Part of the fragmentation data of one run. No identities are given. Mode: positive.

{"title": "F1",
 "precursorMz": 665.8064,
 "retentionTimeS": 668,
 "data": [[117.0945, 728], [137.1064, 311], [155.0797, 452], [174.0721, 972], [175.1340, 334], [186.1237, 311], [203.0948, 574], [232.1130, 523], [233.1150, 397], [233.1741, 507], [261.1371, 326], [331.2081, 319], [380.2469, 519], [389.2449, 433], [409.2687, 397], [409.7710, 999], [438.2876, 370], [447.2942, 893], [467.3087, 437], [505.3307, 555], [525.3541, 362], [563.3845, 562], [597.3114, 350], [621.4148, 460], [663.4647, 519]]}

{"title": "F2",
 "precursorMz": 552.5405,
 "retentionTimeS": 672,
 "data": [[117.9632, 51], [236.2346, 60], [250.2560, 324], [252.2702, 155], [264.2704, 999], [265.2727, 202], [266.2820, 48], [268.2666, 79], [278.2830, 67], [282.2833, 186], [534.5175, 55]]}

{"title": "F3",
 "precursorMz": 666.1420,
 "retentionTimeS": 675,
 "data": [[99.0810, 404], [108.0858, 374], [117.0907, 934], [155.0801, 480], [157.1018, 397], [157.1234, 497], [174.0748, 919], [175.1327, 618], [186.1256, 309], [203.0927, 836], [204.0913, 389], [232.1117, 954], [249.0621, 309], [261.1356, 946], [273.1809, 341], [290.1581, 402], [331.2141, 640], [351.2271, 397], [365.1432, 321], [380.2516, 622], [389.2542, 459], [409.2683, 364], [438.2909, 585], [438.7906, 346], [447.2940, 946], [448.2950, 432], [467.3154, 442], [505.3333, 565], [506.3404, 397], [525.3552, 336], [525.8589, 316], [539.2766, 339], [563.3841, 999], [621.4219, 758], [655.3598, 367], [663.4791, 384]]}

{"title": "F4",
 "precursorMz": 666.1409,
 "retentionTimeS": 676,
 "data": [[99.0808, 561], [117.0908, 799], [154.0580, 351], [157.1029, 447], [174.0730, 771], [175.0705, 306], [175.1320, 445], [186.1238, 502], [203.0924, 990], [204.0932, 292], [232.1134, 999], [233.1745, 408], [247.0491, 271], [261.1362, 477], [307.1042, 267], [313.2020, 356], [351.2285, 413], [365.1505, 260], [380.2473, 664], [380.7467, 258], [389.2504, 835], [409.2668, 855], [409.7706, 468], [423.1890, 265], [438.2935, 780], [447.2917, 776], [467.3104, 698], [496.3343, 310], [505.3341, 716], [539.2714, 303], [563.3811, 500], [564.3865, 283], [621.4210, 799], [622.4269, 353], [663.4678, 249]]}

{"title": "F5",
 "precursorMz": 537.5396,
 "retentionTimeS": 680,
 "data": [[226.8948, 16], [254.2434, 26], [264.2669, 15], [281.2971, 155], [282.2146, 14], [282.2814, 999], [283.2830, 206], [284.2861, 17], [298.8786, 16], [299.3083, 284], [300.3101, 52], [309.8178, 19], [310.3123, 21], [318.7915, 42], [319.7996, 21], [336.8058, 66], [337.8134, 15], [354.8168, 22], [363.7899, 36], [381.7989, 74], [382.7991, 22], [408.7932, 37], [415.8110, 21], [426.7978, 84], [444.8058, 21], [453.7911, 17], [471.8010, 30], [489.8073, 16], [537.5363, 47]]}

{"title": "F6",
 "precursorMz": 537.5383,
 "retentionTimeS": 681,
 "data": [[133.9779, 20], [280.8647, 20], [281.2961, 177], [282.2810, 999], [283.2843, 215], [284.2946, 25], [299.3080, 271], [300.3117, 33], [309.8151, 44], [310.3100, 28], [318.7940, 47], [319.8007, 19], [326.8224, 20], [336.8036, 95], [337.8093, 24], [354.8154, 73], [363.7892, 58], [381.7988, 91], [382.8032, 26], [399.8149, 26], [408.7914, 44], [415.8074, 23], [426.7959, 110], [444.8013, 21], [471.7987, 47], [489.8096, 42], [490.8094, 26], [537.5333, 34]]}

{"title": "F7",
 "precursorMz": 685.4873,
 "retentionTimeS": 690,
 "data": [[99.0798, 296], [115.0743, 275], [117.0925, 999], [155.0794, 347], [157.1069, 306], [174.0730, 356], [175.1325, 966], [186.1275, 460], [204.0936, 372], [232.1175, 247], [233.1738, 411], [273.1868, 298], [313.1965, 243], [331.2089, 288], [351.2296, 323], [371.2497, 310], [380.2502, 452], [380.7527, 378], [389.2574, 508], [409.2705, 820], [423.1911, 249], [429.2859, 238], [438.2888, 814], [438.7898, 300], [447.2948, 956], [467.3121, 833], [467.8169, 501], [496.3293, 432], [496.8343, 547], [505.3366, 919], [525.3557, 426], [525.8523, 304], [563.3781, 794], [621.4250, 950], [641.4437, 273], [679.4670, 847]]}

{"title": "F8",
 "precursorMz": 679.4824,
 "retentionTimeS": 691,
 "data": [[81.0334, 70], [87.0450, 78], [108.0886, 75], [117.0915, 242], [157.1209, 78], [175.1317, 158], [233.1759, 92], [261.1368, 64], [313.1975, 73], [331.2134, 67], [337.1092, 336], [338.1146, 97], [365.1375, 999], [366.1396, 163], [371.2425, 101], [380.2478, 162], [380.7484, 100], [389.2536, 251], [390.2565, 99], [409.2681, 166], [409.7772, 70], [429.2839, 106], [438.2946, 174], [438.7925, 142], [447.2907, 290], [467.3109, 127], [467.8167, 107], [496.3330, 125], [496.8409, 130], [505.3383, 205], [506.3383, 75], [525.3578, 146], [525.8569, 102], [554.3795, 169], [563.3787, 197], [621.4199, 167]]}

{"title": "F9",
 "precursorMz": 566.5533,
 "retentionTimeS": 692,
 "data": [[93.0707, 16], [121.1014, 13], [224.2384, 41], [236.2381, 296], [237.2420, 60], [252.2682, 122], [253.2751, 32], [254.2511, 36], [255.2521, 18], [264.2697, 999], [265.2729, 200], [266.2755, 27], [282.2794, 214], [283.2853, 41], [284.2971, 18], [530.5404, 19], [531.5478, 13], [548.5385, 37], [549.5458, 40]]}

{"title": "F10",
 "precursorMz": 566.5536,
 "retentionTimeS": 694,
 "data": [[236.2371, 278], [237.2411, 42], [252.2704, 158], [254.2473, 63], [264.2707, 999], [265.2729, 250], [282.2804, 173], [283.2815, 56], [310.3116, 48], [548.5364, 58]]}

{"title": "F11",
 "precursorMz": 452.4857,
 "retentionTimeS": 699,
 "data": [[97.0281, 40], [115.9642, 51], [187.0411, 61], [200.2006, 105], [228.2327, 53], [284.3016, 64], [452.4860, 999]]}

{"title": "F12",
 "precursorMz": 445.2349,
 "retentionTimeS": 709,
 "data": [[179.0734, 66], [259.0371, 87], [315.0970, 92], [333.1110, 102], [343.1561, 47], [389.1691, 132], [443.2471, 50], [443.3362, 999], [445.2355, 218]]}

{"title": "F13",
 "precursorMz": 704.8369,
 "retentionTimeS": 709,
 "data": [[117.0916, 463], [157.1024, 270], [157.1229, 203], [174.0727, 239], [175.1323, 478], [186.1228, 304], [233.1730, 275], [264.2687, 207], [273.1889, 268], [351.2256, 244], [365.1384, 999], [371.2440, 246], [380.2470, 316], [380.7511, 207], [389.2518, 377], [409.2688, 434], [409.7670, 232], [438.2872, 405], [438.7965, 321], [447.2946, 461], [448.2956, 181], [467.3090, 434], [467.8139, 314], [468.3127, 164], [496.3338, 483], [496.8409, 328], [497.3371, 184], [505.3397, 478], [525.3578, 446], [525.8593, 179], [563.3770, 591], [583.9062, 171], [621.4241, 835], [622.4207, 258], [641.4416, 172], [679.4639, 535]]}

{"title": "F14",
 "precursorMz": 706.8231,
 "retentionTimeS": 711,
 "data": [[99.0813, 37], [117.0914, 104], [157.1232, 58], [175.1314, 72], [186.1245, 54], [233.1761, 45], [261.1361, 33], [273.1883, 34], [331.2106, 56], [342.2177, 39], [365.1356, 226], [366.1400, 51], [380.2463, 103], [380.7504, 31], [389.2490, 118], [409.2633, 77], [438.2886, 120], [438.7944, 74], [447.2953, 94], [467.3102, 125], [467.8126, 92], [468.3139, 42], [487.3219, 38], [496.3289, 73], [496.8323, 46], [497.3370, 32], [505.3366, 121], [525.3608, 70], [525.8538, 84], [554.3804, 38], [554.8701, 41], [563.3797, 85], [621.4199, 118], [632.4338, 36], [679.4647, 127], [706.8253, 999]]}

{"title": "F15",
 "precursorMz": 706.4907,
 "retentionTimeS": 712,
 "data": [[115.0775, 25], [117.0917, 79], [157.1040, 30], [175.1341, 49], [186.1245, 42], [203.0879, 25], [233.1747, 26], [351.2266, 46], [365.1393, 140], [366.1388, 34], [380.2464, 48], [380.7503, 26], [389.2495, 83], [400.2634, 25], [409.2664, 72], [409.7675, 48], [438.2871, 88], [438.7938, 56], [447.2982, 66], [448.2996, 24], [467.3106, 77], [467.8140, 36], [496.3322, 64], [496.8296, 37], [505.3365, 52], [525.3503, 59], [525.8616, 26], [554.3731, 43], [563.3779, 56], [564.3846, 27], [583.3984, 27], [621.4219, 52], [622.4163, 28], [679.4664, 62], [680.4678, 28], [706.4875, 999]]}

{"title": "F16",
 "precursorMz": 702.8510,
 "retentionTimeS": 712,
 "data": [[117.0914, 855], [157.1056, 270], [157.1240, 224], [175.1346, 660], [186.1225, 411], [233.1750, 396], [313.2028, 285], [351.2281, 403], [365.1384, 581], [371.2454, 266], [380.2462, 819], [389.2533, 807], [400.2583, 215], [409.2682, 849], [409.7704, 533], [437.2847, 220], [438.2890, 927], [438.7895, 666], [447.2938, 999], [448.2973, 333], [467.3083, 647], [467.8148, 453], [496.3330, 635], [496.8339, 555], [505.3369, 751], [506.3427, 231], [525.3459, 485], [525.8533, 377], [554.3757, 775], [554.8786, 427], [563.3850, 496], [583.3985, 272], [583.9109, 226], [621.4174, 705], [679.4573, 574], [680.4684, 331]]}

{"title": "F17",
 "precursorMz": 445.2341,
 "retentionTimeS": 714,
 "data": [[179.0682, 171], [259.0367, 117], [287.1045, 45], [315.1015, 86], [333.1135, 80], [371.1595, 51], [389.1724, 128], [443.3362, 999], [445.2325, 373]]}

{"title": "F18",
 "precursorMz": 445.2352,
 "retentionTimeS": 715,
 "data": [[177.0260, 45], [179.0647, 101], [259.0378, 54], [315.0970, 86], [316.1056, 38], [333.1131, 52], [343.1683, 50], [371.1621, 35], [389.1708, 119], [390.1603, 38], [443.3346, 999], [445.2365, 342]]}

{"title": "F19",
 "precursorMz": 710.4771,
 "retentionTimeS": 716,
 "data": [[117.0908, 58], [209.0320, 40], [232.1127, 59], [233.1125, 38], [249.0645, 51], [251.0627, 39], [261.1387, 45], [307.1068, 63], [365.1374, 501], [366.1429, 102], [423.1929, 47], [447.3055, 38], [563.3784, 63], [621.4265, 47], [657.3533, 42], [679.4677, 65], [706.4823, 121], [706.8228, 999], [707.0519, 48], [707.1545, 987], [707.4885, 494], [707.5803, 59], [707.7452, 49], [707.8237, 177], [708.1578, 79]]}

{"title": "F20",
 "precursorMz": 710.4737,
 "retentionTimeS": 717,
 "data": [[117.0900, 48], [174.0737, 29], [175.0719, 29], [209.0319, 26], [249.0621, 26], [305.0927, 40], [307.1069, 66], [365.1360, 364], [366.1416, 121], [367.1425, 25], [447.2929, 42], [539.2788, 35], [563.3678, 36], [679.4562, 55], [706.4880, 218], [706.8237, 999], [707.1586, 669], [707.4897, 317], [707.8236, 69], [708.1609, 38]]}

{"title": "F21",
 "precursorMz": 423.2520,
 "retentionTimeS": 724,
 "data": [[134.9859, 89], [152.9935, 403], [162.9789, 332], [180.9894, 999], [181.9934, 40], [198.9998, 153], [237.0544, 57], [311.1248, 40]]}

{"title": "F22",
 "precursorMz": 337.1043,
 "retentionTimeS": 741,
 "data": [[105.0341, 88], [116.9744, 56], [149.0604, 51], [150.9807, 76], [197.0151, 94], [208.8848, 53], [209.0247, 61], [212.9867, 63], [215.0223, 138], [226.8946, 45], [253.0166, 42], [337.1058, 999]]}

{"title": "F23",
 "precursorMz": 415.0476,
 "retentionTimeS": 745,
 "data": [[105.0331, 294], [106.0383, 23], [148.9912, 34], [149.0596, 999], [150.0631, 100], [150.9842, 121], [168.9937, 27], [176.9981, 37], [194.9729, 48], [195.0089, 99], [212.9850, 152], [220.9883, 40], [230.9975, 51], [238.9996, 155], [257.0112, 74], [265.0164, 65], [281.0313, 41], [283.0259, 230], [284.0288, 50]]}

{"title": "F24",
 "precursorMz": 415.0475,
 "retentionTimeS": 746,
 "data": [[105.0337, 319], [149.0593, 999], [150.0613, 65], [150.9845, 122], [168.9928, 66], [195.0097, 81], [212.9817, 103], [213.9861, 23], [215.0297, 26], [220.9915, 55], [230.9946, 62], [239.0005, 183], [240.0009, 28], [257.0100, 33], [265.0138, 48], [283.0265, 222], [284.0305, 48], [415.0445, 24]]}

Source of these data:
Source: Homo sapiens
MS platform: maXis
Preparation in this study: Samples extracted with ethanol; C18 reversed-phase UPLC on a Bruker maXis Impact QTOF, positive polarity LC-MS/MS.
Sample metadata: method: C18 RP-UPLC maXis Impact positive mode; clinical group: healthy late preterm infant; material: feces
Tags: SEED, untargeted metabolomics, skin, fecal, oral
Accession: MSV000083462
